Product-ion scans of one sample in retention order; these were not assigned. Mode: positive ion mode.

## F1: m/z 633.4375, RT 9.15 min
{"mz": [117.0962, 133.0906, 87.0483, 175.1379, 447.2946, 630.4195, 630.0790, 157.1260, 621.4184, 593.3921, 319.1768, 405.2460, 89.0646, 449.2771, 507.3209, 521.3313, 579.3663, 233.1786], "abundance": [1.00, 0.91, 0.83, 0.74, 0.52, 0.49, 0.46, 0.45, 0.42, 0.42, 0.39, 0.38, 0.38, 0.38, 0.34, 0.34, 0.33, 0.32]}

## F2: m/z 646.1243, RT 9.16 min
{"mz": [117.0960, 175.1361, 447.2878, 505.3348, 567.3389, 563.3774, 389.2537, 133.0910, 411.2467, 115.0803, 621.4206, 393.2125, 432.2693, 233.1785, 331.2094, 451.2472, 313.2007, 644.4165], "abundance": [1.00, 0.88, 0.81, 0.57, 0.51, 0.49, 0.47, 0.45, 0.37, 0.37, 0.36, 0.36, 0.35, 0.33, 0.33, 0.33, 0.33, 0.31]}

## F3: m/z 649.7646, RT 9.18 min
{"mz": [649.7640, 447.2950, 505.3341, 175.1367, 389.2534, 117.0963, 621.4171, 563.3741, 647.4316, 133.0910, 393.2093, 469.2960, 157.1280, 115.0811, 491.3210, 625.3779, 382.2288, 313.2037], "abundance": [1.00, 0.13, 0.11, 0.11, 0.11, 0.10, 0.10, 0.10, 0.07, 0.07, 0.06, 0.06, 0.05, 0.05, 0.05, 0.05, 0.05, 0.04]}

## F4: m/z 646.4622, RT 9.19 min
{"mz": [117.0965, 447.2971, 644.4166, 389.2538, 563.3772, 393.2116, 621.4156, 505.3366, 644.0867, 644.7527, 175.1369, 331.2102, 313.2018, 133.0913, 567.3370, 371.2377, 89.0649, 177.1169], "abundance": [1.00, 0.88, 0.79, 0.70, 0.63, 0.58, 0.57, 0.56, 0.54, 0.53, 0.52, 0.47, 0.46, 0.42, 0.41, 0.38, 0.35, 0.34]}

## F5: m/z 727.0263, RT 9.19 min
{"mz": [447.2945, 175.1363, 117.0958, 505.3363, 389.2540, 563.3826, 621.4170, 679.4609, 233.1796, 186.1282, 115.0795, 157.1255, 331.2109, 99.0861, 157.1105, 313.2014, 177.1176, 622.4266], "abundance": [1.00, 0.94, 0.93, 0.82, 0.74, 0.73, 0.64, 0.56, 0.51, 0.49, 0.46, 0.40, 0.39, 0.37, 0.34, 0.34, 0.32, 0.32]}

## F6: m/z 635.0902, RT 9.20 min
{"mz": [635.0883, 117.0961, 389.2530, 447.2876, 505.3347, 621.4200, 563.3790, 87.0499, 175.1389, 233.1813, 177.1150, 133.0909, 581.3539, 349.1846, 115.0787, 465.2664, 564.3760, 583.3977], "abundance": [1.00, 0.15, 0.12, 0.11, 0.09, 0.07, 0.07, 0.06, 0.06, 0.05, 0.05, 0.04, 0.04, 0.04, 0.03, 0.03, 0.03, 0.03]}

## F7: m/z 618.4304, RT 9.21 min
{"mz": [117.0957, 447.2916, 175.1355, 389.2548, 505.3390, 405.2534, 615.4077, 233.1740, 563.3770, 87.0500, 115.0791, 507.3174, 615.7399, 157.1083, 433.2843, 157.1272, 177.1147, 491.3219], "abundance": [1.00, 0.78, 0.59, 0.43, 0.43, 0.41, 0.40, 0.40, 0.39, 0.38, 0.36, 0.35, 0.34, 0.33, 0.31, 0.31, 0.30, 0.30]}

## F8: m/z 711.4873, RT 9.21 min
{"mz": [117.0961, 133.0913, 175.1385, 87.0518, 177.1156, 157.1262, 99.0856, 233.1813, 708.4681, 319.1753, 708.8008, 115.0794, 447.2747, 667.4296, 623.3978, 377.2151, 708.1182, 363.1975], "abundance": [1.00, 0.69, 0.51, 0.37, 0.33, 0.29, 0.29, 0.28, 0.27, 0.24, 0.23, 0.23, 0.21, 0.19, 0.18, 0.17, 0.17, 0.16]}

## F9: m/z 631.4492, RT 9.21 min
{"mz": [117.0957, 389.2536, 447.2941, 133.0905, 505.3376, 563.3759, 175.1377, 629.7496, 629.4092, 621.4256, 157.1257, 349.1866, 581.3533, 371.2384, 407.2273, 233.1788, 313.2016, 476.3139], "abundance": [1.00, 0.95, 0.89, 0.66, 0.64, 0.58, 0.56, 0.56, 0.54, 0.54, 0.43, 0.39, 0.37, 0.35, 0.33, 0.32, 0.31, 0.26]}

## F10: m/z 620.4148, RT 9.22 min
{"mz": [620.4140, 447.2958, 389.2519, 117.0965, 133.0913, 505.3414, 175.1381, 563.3761, 541.3500, 433.2755, 177.1180, 483.3042, 331.2104, 403.2470, 429.2823, 305.1609, 233.1807, 477.2997], "abundance": [1.00, 0.15, 0.09, 0.09, 0.08, 0.08, 0.07, 0.06, 0.06, 0.05, 0.05, 0.05, 0.04, 0.04, 0.04, 0.04, 0.04, 0.04]}

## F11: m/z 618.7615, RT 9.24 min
{"mz": [117.0955, 505.3351, 447.2936, 389.2509, 175.1369, 563.3776, 133.0904, 233.1790, 595.3661, 177.1168, 363.2006, 537.3269, 331.2076, 157.1266, 448.2998, 371.2457, 390.2589, 483.8002], "abundance": [1.00, 0.93, 0.90, 0.79, 0.59, 0.57, 0.48, 0.45, 0.44, 0.41, 0.37, 0.37, 0.35, 0.32, 0.30, 0.28, 0.28, 0.27]}

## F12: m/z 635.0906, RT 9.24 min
{"mz": [635.0887, 447.2879, 505.3340, 389.2495, 563.3732, 117.0970, 621.4177, 349.1848, 632.4246, 175.1371, 438.2860, 177.1179, 523.3038, 496.3350, 157.1272, 476.3016, 87.0496, 525.3550], "abundance": [1.00, 0.15, 0.13, 0.12, 0.12, 0.12, 0.11, 0.10, 0.10, 0.06, 0.06, 0.05, 0.05, 0.05, 0.05, 0.05, 0.05, 0.05]}

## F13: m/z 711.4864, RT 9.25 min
{"mz": [117.0958, 175.1373, 115.0805, 89.0655, 87.0493, 133.0910, 505.3293, 708.1226, 708.4698, 99.0846, 709.4760, 177.1175, 389.2536, 681.4438, 607.3992, 186.1278, 157.1269, 563.3773], "abundance": [1.00, 0.92, 0.50, 0.49, 0.46, 0.45, 0.42, 0.41, 0.36, 0.35, 0.31, 0.29, 0.28, 0.26, 0.25, 0.24, 0.24, 0.23]}

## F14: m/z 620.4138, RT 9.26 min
{"mz": [620.4124, 505.3403, 447.2946, 117.0958, 389.2521, 563.3746, 421.2457, 367.2199, 313.2000, 115.0800, 89.0651, 233.1759, 425.2602, 454.2808, 175.1367, 380.2462, 363.1991, 479.2855], "abundance": [1.00, 0.13, 0.12, 0.12, 0.11, 0.09, 0.08, 0.07, 0.06, 0.06, 0.05, 0.05, 0.05, 0.05, 0.05, 0.04, 0.04, 0.04]}

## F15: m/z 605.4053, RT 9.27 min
{"mz": [605.4029, 447.2939, 389.2541, 603.4048, 505.3391, 117.0950, 175.1367, 563.3753, 331.2143, 319.1762, 493.3098, 551.3375, 87.0508, 157.1294, 233.1754, 432.2733, 313.2004, 448.2985], "abundance": [1.00, 0.13, 0.12, 0.11, 0.10, 0.08, 0.08, 0.06, 0.06, 0.05, 0.05, 0.05, 0.05, 0.05, 0.05, 0.05, 0.05, 0.04]}

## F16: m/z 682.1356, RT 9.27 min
{"mz": [117.0958, 175.1366, 133.0903, 679.4596, 99.0864, 233.1784, 157.1271, 389.2446, 679.1122, 115.0808, 637.4164, 446.2804, 89.0642, 87.0501, 463.2874, 593.3854, 177.1174, 621.4210], "abundance": [1.00, 1.00, 0.80, 0.71, 0.56, 0.50, 0.50, 0.50, 0.50, 0.46, 0.44, 0.43, 0.39, 0.38, 0.38, 0.37, 0.37, 0.33]}

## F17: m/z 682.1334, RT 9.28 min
{"mz": [117.0960, 133.0905, 175.1372, 99.0847, 679.4518, 637.4142, 115.0809, 461.2904, 157.1267, 89.0667, 447.2931, 177.1179, 233.1767, 463.2914, 505.3325, 361.2236, 549.3572, 363.2012], "abundance": [1.00, 0.79, 0.57, 0.56, 0.53, 0.43, 0.43, 0.39, 0.37, 0.36, 0.35, 0.35, 0.35, 0.33, 0.31, 0.30, 0.30, 0.28]}

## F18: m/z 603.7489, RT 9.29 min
{"mz": [563.3745, 505.3334, 389.2533, 447.2931, 175.1364, 117.0951, 551.3355, 600.3887, 331.2107, 435.2552, 448.2971, 313.2021, 177.1171, 377.2193, 157.1254, 461.7937, 403.2554, 493.2974], "abundance": [1.00, 0.93, 0.92, 0.86, 0.79, 0.60, 0.47, 0.38, 0.38, 0.37, 0.36, 0.36, 0.29, 0.29, 0.29, 0.28, 0.28, 0.28]}

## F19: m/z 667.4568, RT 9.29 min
{"mz": [117.0956, 87.0491, 664.4399, 175.1375, 133.0895, 233.1777, 115.0791, 89.0650, 664.7733, 637.4108, 157.1261, 664.1034, 405.2494, 449.2715, 361.2215, 535.3444, 579.3787, 186.1272], "abundance": [1.00, 0.82, 0.66, 0.65, 0.51, 0.51, 0.50, 0.49, 0.41, 0.41, 0.41, 0.39, 0.38, 0.38, 0.38, 0.37, 0.36, 0.36]}

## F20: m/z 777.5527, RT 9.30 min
{"mz": [117.0959, 175.1367, 447.2942, 99.0861, 389.2521, 489.3258, 433.2798, 233.1768, 157.1268, 491.3216, 563.3755, 665.4492, 549.3627, 723.4843, 737.5002, 431.2762, 679.4568, 87.0486], "abundance": [1.00, 0.70, 0.66, 0.56, 0.54, 0.53, 0.53, 0.53, 0.52, 0.52, 0.49, 0.43, 0.42, 0.38, 0.38, 0.37, 0.37, 0.37]}

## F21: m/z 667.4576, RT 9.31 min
{"mz": [117.0961, 175.1374, 99.0853, 447.2904, 133.0907, 87.0499, 233.1793, 177.1171, 389.2502, 115.0798, 664.1031, 505.3301, 621.4249, 89.0654, 405.2468, 463.2909, 664.4353, 477.3008], "abundance": [1.00, 0.77, 0.52, 0.52, 0.51, 0.48, 0.47, 0.47, 0.39, 0.37, 0.37, 0.36, 0.31, 0.28, 0.27, 0.25, 0.25, 0.24]}

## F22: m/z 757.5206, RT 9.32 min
{"mz": [757.5199, 117.0956, 447.2946, 175.1378, 505.3355, 563.3778, 621.4199, 389.2539, 679.4578, 737.5026, 186.1282, 233.1785, 157.1262, 157.1079, 99.0860, 331.2122, 215.1486, 115.0805], "abundance": [1.00, 0.13, 0.12, 0.11, 0.11, 0.09, 0.09, 0.08, 0.07, 0.07, 0.06, 0.06, 0.06, 0.05, 0.05, 0.04, 0.04, 0.04]}

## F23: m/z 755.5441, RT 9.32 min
{"mz": [117.0958, 175.1373, 447.2932, 563.3765, 505.3351, 621.4203, 389.2528, 233.1778, 679.4598, 157.1274, 99.0852, 186.1273, 737.5002, 115.0805, 506.3365, 313.2013, 157.1074, 215.1493], "abundance": [1.00, 0.76, 0.76, 0.66, 0.60, 0.59, 0.54, 0.48, 0.38, 0.38, 0.37, 0.36, 0.33, 0.28, 0.25, 0.23, 0.20, 0.19]}

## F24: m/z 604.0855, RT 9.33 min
{"mz": [117.0962, 447.2897, 600.7259, 601.0639, 505.3419, 601.4695, 377.2199, 389.2517, 313.2048, 371.2406, 403.2500, 601.4062, 331.2134, 175.1368, 432.2748, 435.2545, 563.3785, 448.3009], "abundance": [1.00, 0.99, 0.85, 0.73, 0.71, 0.68, 0.65, 0.53, 0.44, 0.42, 0.40, 0.39, 0.39, 0.38, 0.38, 0.37, 0.35, 0.34]}

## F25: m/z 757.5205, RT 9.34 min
{"mz": [757.5204, 447.2931, 505.3338, 117.0956, 389.2544, 175.1368, 563.3770, 621.4175, 679.4628, 737.5019, 233.1785, 99.0860, 186.1283, 331.2111, 467.3105, 157.1261, 313.2025, 157.1066], "abundance": [1.00, 0.13, 0.12, 0.12, 0.11, 0.10, 0.10, 0.10, 0.08, 0.08, 0.06, 0.05, 0.04, 0.04, 0.04, 0.04, 0.03, 0.03]}

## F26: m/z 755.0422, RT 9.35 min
{"mz": [117.0959, 447.2938, 505.3350, 175.1368, 563.3782, 389.2516, 621.4180, 233.1777, 679.4581, 737.5024, 186.1277, 157.1271, 99.0858, 115.0792, 331.2108, 448.2971, 108.0913, 564.3808], "abundance": [1.00, 0.77, 0.74, 0.71, 0.69, 0.58, 0.54, 0.49, 0.45, 0.45, 0.40, 0.34, 0.33, 0.26, 0.24, 0.23, 0.20, 0.20]}

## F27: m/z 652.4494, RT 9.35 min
{"mz": [117.0963, 649.4316, 563.3712, 447.2899, 175.1360, 505.3352, 133.0917, 389.2543, 233.1783, 648.9399, 621.4181, 177.1188, 649.7547, 593.3906, 463.2874, 157.1257, 637.4166, 331.2095], "abundance": [1.00, 0.73, 0.59, 0.58, 0.55, 0.46, 0.45, 0.44, 0.42, 0.41, 0.41, 0.40, 0.37, 0.36, 0.36, 0.35, 0.35, 0.29]}

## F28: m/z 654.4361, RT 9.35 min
{"mz": [654.4350, 447.2927, 505.3325, 175.1359, 99.0855, 117.0956, 233.1777, 563.3788, 389.2489, 621.4118, 419.2666, 157.1284, 607.4034, 622.4236, 144.0810, 133.0905, 305.1619, 581.3458], "abundance": [1.00, 0.09, 0.08, 0.08, 0.07, 0.07, 0.06, 0.05, 0.05, 0.05, 0.04, 0.04, 0.04, 0.04, 0.04, 0.04, 0.04, 0.04]}

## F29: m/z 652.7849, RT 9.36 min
{"mz": [447.2940, 117.0960, 175.1378, 505.3302, 563.3785, 389.2504, 621.4164, 157.1271, 115.0806, 649.4290, 349.1863, 89.0648, 87.0494, 133.0895, 99.0873, 177.1171, 233.1765, 407.2280], "abundance": [1.00, 0.80, 0.78, 0.75, 0.68, 0.68, 0.66, 0.59, 0.58, 0.53, 0.51, 0.50, 0.46, 0.46, 0.42, 0.39, 0.39, 0.38]}

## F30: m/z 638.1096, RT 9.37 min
{"mz": [117.0956, 635.4183, 175.1378, 635.0913, 389.2527, 87.0494, 621.4174, 563.3744, 133.0905, 405.2491, 447.2950, 99.0847, 635.6556, 635.9143, 505.3383, 391.2331, 233.1770, 177.1163], "abundance": [1.00, 0.69, 0.65, 0.49, 0.48, 0.48, 0.45, 0.42, 0.40, 0.40, 0.39, 0.38, 0.37, 0.35, 0.34, 0.32, 0.32, 0.30]}

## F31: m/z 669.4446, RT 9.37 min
{"mz": [669.4445, 117.0955, 447.2961, 563.3759, 175.1366, 505.3323, 389.2520, 469.2910, 99.0862, 393.2096, 621.4204, 87.0499, 313.1998, 498.3051, 625.3781, 527.3313, 115.0807, 371.2432], "abundance": [1.00, 0.17, 0.15, 0.12, 0.11, 0.11, 0.11, 0.08, 0.08, 0.08, 0.08, 0.07, 0.07, 0.07, 0.06, 0.06, 0.06, 0.05]}

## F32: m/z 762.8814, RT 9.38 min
{"mz": [117.0961, 467.3110, 175.1374, 679.4616, 737.5009, 438.2877, 447.2938, 496.3317, 389.2538, 505.3356, 157.1263, 409.2682, 563.3762, 525.3529, 99.0856, 621.4164, 233.1782, 380.2475], "abundance": [1.00, 0.71, 0.67, 0.66, 0.66, 0.65, 0.64, 0.63, 0.58, 0.52, 0.50, 0.50, 0.49, 0.48, 0.48, 0.47, 0.44, 0.42]}

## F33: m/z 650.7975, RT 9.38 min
{"mz": [117.0961, 648.6906, 447.2934, 505.3351, 648.9369, 648.7587, 649.0905, 648.4382, 175.1365, 389.2460, 563.3735, 649.1873, 133.0906, 621.4222, 233.1784, 331.2132, 407.2291, 639.3971], "abundance": [1.00, 0.87, 0.70, 0.69, 0.65, 0.64, 0.64, 0.62, 0.60, 0.58, 0.50, 0.49, 0.44, 0.43, 0.40, 0.39, 0.36, 0.33]}

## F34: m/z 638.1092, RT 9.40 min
{"mz": [117.0961, 447.2950, 389.2538, 505.3321, 563.3801, 621.4197, 175.1370, 363.1988, 634.7563, 233.1795, 87.0500, 635.4189, 89.0643, 99.0852, 157.1266, 313.2026, 133.0896, 115.0795], "abundance": [1.00, 0.73, 0.71, 0.60, 0.52, 0.50, 0.49, 0.40, 0.40, 0.38, 0.37, 0.37, 0.37, 0.34, 0.34, 0.34, 0.34, 0.31]}

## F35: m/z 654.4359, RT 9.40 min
{"mz": [654.4363, 117.0951, 505.3313, 447.2909, 563.3774, 389.2482, 621.4160, 175.1379, 418.2565, 133.0918, 233.1770, 407.2289, 639.3926, 349.1853, 313.2053, 448.2939, 622.4212, 581.3475], "abundance": [1.00, 0.12, 0.12, 0.11, 0.10, 0.10, 0.07, 0.07, 0.06, 0.06, 0.05, 0.05, 0.05, 0.04, 0.04, 0.04, 0.04, 0.04]}

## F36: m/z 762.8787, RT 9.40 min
{"mz": [175.1377, 447.2939, 438.2932, 117.0959, 467.3116, 679.4598, 563.3777, 621.4200, 505.3353, 496.3311, 737.4979, 409.2682, 389.2530, 525.3557, 380.2495, 496.8320, 467.8147, 186.1282], "abundance": [1.00, 1.00, 0.98, 0.96, 0.87, 0.80, 0.79, 0.78, 0.76, 0.76, 0.68, 0.67, 0.58, 0.57, 0.52, 0.48, 0.47, 0.46]}

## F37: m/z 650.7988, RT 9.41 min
{"mz": [648.7544, 649.0934, 648.4384, 648.6891, 447.2958, 505.3327, 648.9399, 563.3751, 389.2502, 117.0959, 639.3964, 175.1369, 621.4204, 624.7528, 649.1967, 448.3005, 371.2437, 99.0865], "abundance": [1.00, 0.87, 0.56, 0.55, 0.53, 0.46, 0.43, 0.38, 0.37, 0.33, 0.27, 0.25, 0.23, 0.20, 0.18, 0.18, 0.17, 0.17]}

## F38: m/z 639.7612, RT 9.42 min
{"mz": [639.7610, 637.6821, 447.2980, 637.4342, 637.9315, 505.3379, 117.0962, 389.2531, 563.3777, 621.4172, 175.1349, 595.3676, 637.1845, 448.2975, 425.2659, 305.1611, 638.1868, 454.2860], "abundance": [1.00, 0.18, 0.15, 0.13, 0.12, 0.10, 0.09, 0.09, 0.09, 0.08, 0.06, 0.05, 0.04, 0.04, 0.04, 0.04, 0.04, 0.04]}

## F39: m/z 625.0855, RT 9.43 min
{"mz": [625.0850, 447.2960, 117.0962, 389.2556, 563.3746, 175.1380, 505.3372, 609.3851, 622.0294, 621.4158, 133.0903, 403.2540, 89.0653, 593.3841, 313.2022, 319.1758, 493.3023, 438.2892], "abundance": [1.00, 0.13, 0.11, 0.10, 0.08, 0.08, 0.07, 0.07, 0.07, 0.06, 0.05, 0.05, 0.05, 0.05, 0.05, 0.04, 0.04, 0.04]}

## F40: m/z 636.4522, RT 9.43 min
{"mz": [505.3346, 389.2541, 447.2974, 634.4217, 634.0816, 563.3793, 634.7571, 117.0961, 175.1373, 421.2414, 621.4106, 133.0900, 483.3053, 115.0797, 313.2030, 595.3667, 622.4202, 479.2788], "abundance": [1.00, 0.94, 0.91, 0.90, 0.76, 0.75, 0.64, 0.64, 0.50, 0.47, 0.46, 0.38, 0.38, 0.36, 0.36, 0.36, 0.32, 0.31]}

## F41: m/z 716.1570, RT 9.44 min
{"mz": [117.0958, 175.1374, 133.0903, 233.1776, 713.4683, 177.1171, 99.0862, 712.4622, 563.3732, 87.0492, 157.1275, 713.1326, 593.3821, 89.0645, 115.0800, 389.2548, 433.2679, 549.3583], "abundance": [1.00, 0.82, 0.66, 0.50, 0.47, 0.44, 0.43, 0.38, 0.37, 0.37, 0.33, 0.33, 0.32, 0.31, 0.29, 0.26, 0.26, 0.26]}

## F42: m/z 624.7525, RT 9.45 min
{"mz": [624.7499, 389.2534, 447.2924, 505.3343, 117.0960, 621.4191, 622.0305, 563.3826, 175.1370, 622.4208, 377.2181, 435.2610, 133.0912, 233.1784, 313.2006, 609.3817, 551.3360, 99.0849], "abundance": [1.00, 0.12, 0.11, 0.09, 0.09, 0.08, 0.08, 0.07, 0.07, 0.06, 0.05, 0.05, 0.05, 0.04, 0.04, 0.04, 0.04, 0.04]}

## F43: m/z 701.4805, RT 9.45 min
{"mz": [698.4512, 698.9532, 699.4625, 117.0963, 175.1348, 699.9595, 133.0894, 157.1263, 177.1151, 698.1329, 87.0495, 89.0660, 99.0859, 505.3225, 681.4382, 433.2770, 233.1774, 115.0805], "abundance": [1.00, 0.68, 0.34, 0.27, 0.17, 0.16, 0.15, 0.14, 0.13, 0.13, 0.10, 0.10, 0.09, 0.09, 0.09, 0.08, 0.08, 0.08]}

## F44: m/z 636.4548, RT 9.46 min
{"mz": [634.0802, 634.4165, 634.7519, 505.3346, 447.2939, 389.2523, 117.0969, 563.3797, 175.1370, 133.0900, 621.4277, 610.4064, 380.2484, 331.2096, 425.2628, 438.2905, 595.3627, 479.2805], "abundance": [1.00, 0.79, 0.68, 0.46, 0.35, 0.34, 0.33, 0.30, 0.24, 0.24, 0.19, 0.18, 0.17, 0.17, 0.16, 0.16, 0.15, 0.15]}

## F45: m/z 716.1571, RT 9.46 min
{"mz": [117.0952, 175.1384, 177.1181, 712.4659, 157.1270, 712.7992, 133.0900, 99.0852, 447.2934, 115.0797, 505.3380, 679.4620, 713.1287, 87.0502, 563.3770, 713.4578, 389.2578, 621.4180], "abundance": [1.00, 0.73, 0.68, 0.66, 0.64, 0.59, 0.52, 0.51, 0.50, 0.47, 0.44, 0.44, 0.44, 0.42, 0.41, 0.36, 0.34, 0.33]}

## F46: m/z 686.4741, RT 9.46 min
{"mz": [684.9645, 117.0958, 175.1367, 683.4540, 684.1216, 157.1255, 684.4630, 683.7889, 447.2898, 133.0915, 233.1770, 681.4393, 651.4259, 684.7139, 579.3760, 89.0643, 177.1164, 417.2622], "abundance": [1.00, 0.72, 0.56, 0.53, 0.40, 0.39, 0.39, 0.36, 0.36, 0.31, 0.28, 0.28, 0.28, 0.26, 0.26, 0.24, 0.23, 0.23]}

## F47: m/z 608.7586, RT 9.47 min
{"mz": [447.2940, 389.2531, 505.3364, 117.0964, 563.3723, 157.1263, 99.0863, 565.3556, 391.2345, 175.1387, 381.2400, 89.0655, 507.3194, 449.2680, 439.2782, 87.0495, 233.1787, 177.1180], "abundance": [1.00, 0.60, 0.58, 0.48, 0.48, 0.44, 0.42, 0.35, 0.34, 0.29, 0.28, 0.28, 0.26, 0.26, 0.26, 0.23, 0.21, 0.21]}

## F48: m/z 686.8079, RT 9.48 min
{"mz": [685.2154, 684.9673, 117.0959, 175.1377, 684.4664, 133.0908, 157.1263, 115.0799, 99.0863, 683.4510, 683.7858, 177.1164, 505.3308, 87.0501, 89.0657, 593.3872, 684.1160, 447.2889], "abundance": [1.00, 0.75, 0.50, 0.40, 0.31, 0.30, 0.29, 0.27, 0.26, 0.25, 0.25, 0.24, 0.22, 0.22, 0.22, 0.21, 0.20, 0.19]}

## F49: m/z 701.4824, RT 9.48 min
{"mz": [698.4545, 698.9559, 699.4636, 117.0966, 175.1373, 447.2963, 505.3301, 621.4180, 698.1292, 133.0914, 157.1269, 611.3619, 665.4414, 233.1781, 679.4603, 355.0725, 669.4025, 166.0952], "abundance": [1.00, 0.65, 0.37, 0.34, 0.26, 0.24, 0.22, 0.20, 0.19, 0.18, 0.16, 0.15, 0.14, 0.13, 0.13, 0.13, 0.12, 0.12]}

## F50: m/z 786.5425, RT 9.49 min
{"mz": [786.5421, 563.3774, 447.2959, 117.0958, 505.3369, 621.4196, 389.2527, 175.1371, 679.4601, 186.1286, 737.5046, 764.5291, 233.1783, 157.1257, 448.2998, 764.8631, 157.1085, 622.4216], "abundance": [1.00, 0.08, 0.08, 0.08, 0.08, 0.07, 0.07, 0.07, 0.06, 0.05, 0.04, 0.04, 0.03, 0.03, 0.03, 0.03, 0.03, 0.03]}

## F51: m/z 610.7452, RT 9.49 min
{"mz": [610.7442, 389.2530, 447.2927, 505.3347, 117.0958, 563.3771, 391.2341, 438.2878, 175.1354, 449.2766, 381.2371, 115.0806, 439.2831, 313.2031, 87.0491, 157.1289, 352.2204, 410.2596], "abundance": [1.00, 0.19, 0.15, 0.13, 0.12, 0.11, 0.10, 0.08, 0.08, 0.08, 0.07, 0.07, 0.06, 0.06, 0.06, 0.06, 0.05, 0.05]}

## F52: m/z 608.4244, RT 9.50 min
{"mz": [505.3361, 389.2528, 117.0956, 447.2971, 449.2765, 175.1358, 563.3808, 331.2125, 565.3588, 391.2319, 381.2475, 313.2009, 177.1177, 115.0806, 410.2566, 605.3834, 507.3117, 468.3014], "abundance": [1.00, 0.79, 0.75, 0.68, 0.51, 0.45, 0.45, 0.38, 0.35, 0.33, 0.32, 0.31, 0.31, 0.30, 0.29, 0.28, 0.28, 0.27]}

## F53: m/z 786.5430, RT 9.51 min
{"mz": [786.5432, 447.2949, 563.3779, 117.0959, 389.2535, 505.3370, 621.4198, 175.1369, 679.4614, 186.1282, 737.5034, 157.1085, 233.1786, 331.2128, 157.1252, 448.2980, 564.3843, 622.4272], "abundance": [1.00, 0.09, 0.09, 0.08, 0.08, 0.07, 0.07, 0.06, 0.06, 0.04, 0.04, 0.04, 0.04, 0.03, 0.03, 0.03, 0.02, 0.02]}

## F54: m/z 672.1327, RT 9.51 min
{"mz": [669.4358, 117.0961, 175.1369, 133.0898, 670.4401, 115.0808, 669.1115, 233.1778, 668.7748, 477.3059, 99.0856, 157.1270, 669.9418, 579.3727, 563.3724, 651.4274, 505.3332, 667.4313], "abundance": [1.00, 0.85, 0.79, 0.66, 0.48, 0.44, 0.44, 0.40, 0.39, 0.38, 0.38, 0.38, 0.35, 0.35, 0.33, 0.33, 0.31, 0.31]}

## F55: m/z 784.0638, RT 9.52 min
{"mz": [781.1827, 780.8499, 781.5193, 117.0963, 175.1368, 447.2948, 505.3356, 621.4203, 563.3782, 389.2543, 679.4608, 233.1789, 737.5007, 781.8549, 186.1293, 506.3395, 157.1270, 764.5259], "abundance": [1.00, 0.86, 0.77, 0.73, 0.70, 0.69, 0.67, 0.57, 0.56, 0.52, 0.46, 0.43, 0.39, 0.36, 0.33, 0.25, 0.25, 0.24]}

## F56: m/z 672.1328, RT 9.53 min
{"mz": [117.0959, 175.1364, 505.3304, 133.0908, 669.4369, 157.1271, 447.2921, 669.9344, 669.1141, 389.2511, 233.1772, 563.3798, 115.0811, 99.0862, 419.2613, 89.0653, 668.7802, 651.4323], "abundance": [1.00, 0.95, 0.87, 0.76, 0.74, 0.71, 0.69, 0.52, 0.48, 0.47, 0.46, 0.44, 0.43, 0.41, 0.41, 0.39, 0.38, 0.37]}

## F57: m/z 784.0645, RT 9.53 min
{"mz": [781.1862, 780.8481, 447.2950, 117.0958, 781.5167, 505.3344, 389.2525, 621.4194, 563.3795, 175.1368, 679.4587, 186.1279, 233.1773, 737.5033, 157.1270, 781.8578, 115.0809, 764.5270], "abundance": [1.00, 0.92, 0.89, 0.83, 0.82, 0.76, 0.73, 0.71, 0.70, 0.68, 0.59, 0.52, 0.45, 0.43, 0.42, 0.38, 0.34, 0.32]}

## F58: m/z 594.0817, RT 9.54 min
{"mz": [389.2542, 447.2937, 505.3374, 563.3739, 591.3839, 117.0967, 347.2077, 417.2666, 579.3653, 175.1367, 564.3853, 371.2390, 446.2855, 463.2932, 331.2104, 233.1789, 591.6343, 521.3276], "abundance": [1.00, 0.96, 0.81, 0.79, 0.58, 0.55, 0.50, 0.49, 0.44, 0.36, 0.36, 0.35, 0.34, 0.34, 0.32, 0.32, 0.32, 0.31]}

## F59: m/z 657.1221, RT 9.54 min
{"mz": [175.1367, 117.0959, 654.4353, 654.7714, 447.2973, 654.1046, 563.3751, 375.2371, 115.0807, 157.1277, 463.2896, 505.3361, 133.0901, 433.2819, 361.2196, 99.0850, 593.3896, 363.2022], "abundance": [1.00, 0.87, 0.73, 0.58, 0.55, 0.53, 0.48, 0.48, 0.47, 0.46, 0.45, 0.44, 0.43, 0.40, 0.39, 0.39, 0.38, 0.38]}

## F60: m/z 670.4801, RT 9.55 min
{"mz": [668.4375, 117.0954, 668.7737, 563.3755, 447.2892, 133.0913, 668.1055, 389.2495, 505.3353, 175.1372, 99.0856, 621.4202, 233.1785, 87.0492, 639.3954, 349.1863, 157.1260, 115.0806], "abundance": [1.00, 0.96, 0.92, 0.87, 0.80, 0.78, 0.78, 0.74, 0.73, 0.70, 0.69, 0.64, 0.62, 0.42, 0.41, 0.40, 0.37, 0.36]}

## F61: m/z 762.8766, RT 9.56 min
{"mz": [737.5023, 467.3119, 117.0960, 447.2958, 175.1372, 438.2902, 505.3351, 679.4622, 496.3317, 409.2695, 621.4182, 563.3805, 525.3514, 186.1284, 389.2529, 233.1782, 554.3739, 380.2499], "abundance": [1.00, 0.96, 0.94, 0.89, 0.86, 0.82, 0.82, 0.74, 0.74, 0.74, 0.69, 0.67, 0.65, 0.59, 0.58, 0.57, 0.52, 0.49]}

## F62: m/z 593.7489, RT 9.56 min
{"mz": [447.2984, 389.2530, 505.3394, 563.3752, 591.6403, 591.3813, 463.2848, 117.0950, 417.2711, 579.3740, 405.2521, 313.2002, 521.3263, 347.2036, 289.1624, 331.2137, 417.7685, 371.2379], "abundance": [1.00, 0.78, 0.67, 0.59, 0.54, 0.50, 0.50, 0.45, 0.42, 0.39, 0.39, 0.38, 0.38, 0.37, 0.36, 0.34, 0.33, 0.32]}

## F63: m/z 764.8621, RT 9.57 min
{"mz": [764.8644, 438.2907, 496.3312, 525.3539, 467.3122, 737.5034, 447.2960, 409.2702, 117.0957, 505.3346, 679.4600, 621.4203, 554.3746, 175.1369, 389.2528, 380.2501, 563.3774, 467.8134], "abundance": [1.00, 0.27, 0.21, 0.20, 0.19, 0.19, 0.18, 0.18, 0.18, 0.17, 0.16, 0.15, 0.14, 0.14, 0.14, 0.13, 0.12, 0.12]}

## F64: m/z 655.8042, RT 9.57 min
{"mz": [117.0956, 653.4260, 175.1374, 654.0981, 447.2932, 653.7655, 133.0902, 563.3779, 389.2551, 157.1268, 233.1786, 621.4178, 505.3390, 115.0804, 425.2657, 512.3325, 483.3066, 595.3647], "abundance": [1.00, 0.95, 0.93, 0.90, 0.84, 0.83, 0.80, 0.79, 0.76, 0.68, 0.64, 0.64, 0.59, 0.44, 0.43, 0.40, 0.38, 0.38]}

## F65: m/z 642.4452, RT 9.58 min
{"mz": [117.0960, 640.4146, 639.4245, 99.0859, 175.1364, 447.2936, 563.3799, 389.2545, 621.4183, 639.7603, 640.9128, 157.1265, 115.0793, 505.3347, 461.2927, 133.0904, 639.1669, 490.3126], "abundance": [1.00, 0.90, 0.89, 0.86, 0.73, 0.69, 0.63, 0.61, 0.59, 0.58, 0.52, 0.50, 0.50, 0.49, 0.48, 0.44, 0.43, 0.41]}

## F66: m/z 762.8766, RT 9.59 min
{"mz": [117.0959, 496.3318, 447.2954, 737.5015, 175.1364, 438.2902, 505.3359, 563.3788, 679.4630, 467.3132, 409.2708, 389.2534, 621.4189, 233.1794, 467.8131, 525.3502, 380.2487, 99.0857], "abundance": [1.00, 0.97, 0.93, 0.92, 0.89, 0.84, 0.82, 0.81, 0.75, 0.67, 0.63, 0.63, 0.62, 0.50, 0.45, 0.44, 0.43, 0.41]}

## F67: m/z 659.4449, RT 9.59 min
{"mz": [659.4429, 447.2946, 389.2535, 505.3352, 117.0961, 563.3806, 454.2827, 653.4103, 621.4168, 233.1796, 425.2623, 512.3292, 396.2437, 175.1371, 483.3050, 305.1612, 313.2014, 133.0897], "abundance": [1.00, 0.16, 0.13, 0.13, 0.12, 0.09, 0.08, 0.08, 0.07, 0.07, 0.07, 0.06, 0.06, 0.06, 0.06, 0.05, 0.05, 0.05]}

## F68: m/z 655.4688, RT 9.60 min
{"mz": [653.4241, 653.7639, 447.2945, 505.3350, 117.0963, 563.3763, 389.2551, 175.1364, 621.4221, 233.1773, 595.3696, 363.2014, 454.2847, 157.1259, 305.1582, 133.0889, 331.2083, 371.2447], "abundance": [1.00, 0.92, 0.65, 0.62, 0.60, 0.59, 0.55, 0.55, 0.47, 0.39, 0.32, 0.32, 0.31, 0.30, 0.29, 0.27, 0.24, 0.23]}

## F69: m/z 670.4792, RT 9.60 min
{"mz": [668.4391, 668.1070, 668.7744, 117.0952, 447.2905, 621.4171, 389.2511, 175.1369, 644.4324, 505.3302, 563.3802, 133.0900, 233.1777, 331.2096, 87.0494, 349.1852, 644.7647, 157.1265], "abundance": [1.00, 0.83, 0.68, 0.37, 0.34, 0.32, 0.28, 0.27, 0.27, 0.26, 0.21, 0.20, 0.20, 0.20, 0.18, 0.17, 0.16, 0.15]}

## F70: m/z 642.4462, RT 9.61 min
{"mz": [447.2960, 389.2539, 505.3364, 117.0967, 563.3787, 175.1379, 640.4151, 621.4201, 639.4193, 157.1276, 403.2538, 609.3840, 435.2615, 99.0854, 313.2037, 89.0653, 87.0507, 133.0903], "abundance": [1.00, 0.86, 0.83, 0.77, 0.75, 0.75, 0.66, 0.64, 0.64, 0.63, 0.50, 0.48, 0.46, 0.44, 0.43, 0.42, 0.41, 0.39]}

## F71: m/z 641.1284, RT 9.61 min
{"mz": [447.2946, 117.0957, 505.3355, 639.4177, 389.2546, 563.3805, 637.6849, 175.1368, 621.4166, 637.9361, 435.2591, 157.1273, 551.3417, 493.2983, 377.2168, 639.0974, 638.1840, 432.2722], "abundance": [1.00, 0.90, 0.87, 0.81, 0.78, 0.65, 0.64, 0.62, 0.59, 0.57, 0.53, 0.52, 0.50, 0.50, 0.48, 0.46, 0.45, 0.43]}

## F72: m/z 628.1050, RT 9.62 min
{"mz": [626.4213, 117.0971, 505.3396, 563.3766, 175.1382, 621.4233, 447.2960, 389.2550, 410.2585, 504.3327, 115.0803, 405.2458, 468.3019, 624.7465, 233.1777, 157.1284, 497.3199, 625.0850], "abundance": [1.00, 0.78, 0.66, 0.57, 0.52, 0.50, 0.49, 0.49, 0.34, 0.32, 0.32, 0.32, 0.31, 0.31, 0.31, 0.31, 0.30, 0.30]}

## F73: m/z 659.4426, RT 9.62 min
{"mz": [659.4420, 447.2957, 389.2542, 117.0956, 563.3772, 505.3382, 371.2403, 621.4194, 653.4118, 175.1362, 512.3271, 483.3090, 425.2663, 380.2491, 363.1985, 313.2029, 331.2148, 233.1785], "abundance": [1.00, 0.17, 0.15, 0.14, 0.12, 0.12, 0.11, 0.10, 0.10, 0.09, 0.09, 0.09, 0.09, 0.08, 0.08, 0.08, 0.08, 0.07]}

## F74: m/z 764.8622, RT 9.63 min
{"mz": [764.8649, 467.3110, 438.2900, 496.3325, 409.2717, 737.5027, 525.3527, 679.4617, 447.2954, 117.0960, 380.2478, 505.3369, 389.2556, 563.3776, 583.3970, 554.3745, 496.8353, 621.4183], "abundance": [1.00, 0.26, 0.25, 0.22, 0.20, 0.20, 0.18, 0.18, 0.17, 0.15, 0.15, 0.15, 0.14, 0.14, 0.13, 0.13, 0.13, 0.13]}

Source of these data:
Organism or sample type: Mus musculus
Mass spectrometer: impact
Study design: Fecal metabolomics of mice infected with Trypanosoma cruzi (Chagas disease model) compared with uninfected mice. Feces were collected repeatedly from before infection up to 90 days post-infection.
Latitude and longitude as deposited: 32.84 N, 117.26 W
Health: healthy
Infection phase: pre
Method: LC-MS C18 positive ESI, maXis Impact
Extract: 50% methanol
Treatment: uninfected control
Time: day 0 post-infection
Material: feces
Keywords: Chagas, fecal, Trypanosoma cruzi
MassIVE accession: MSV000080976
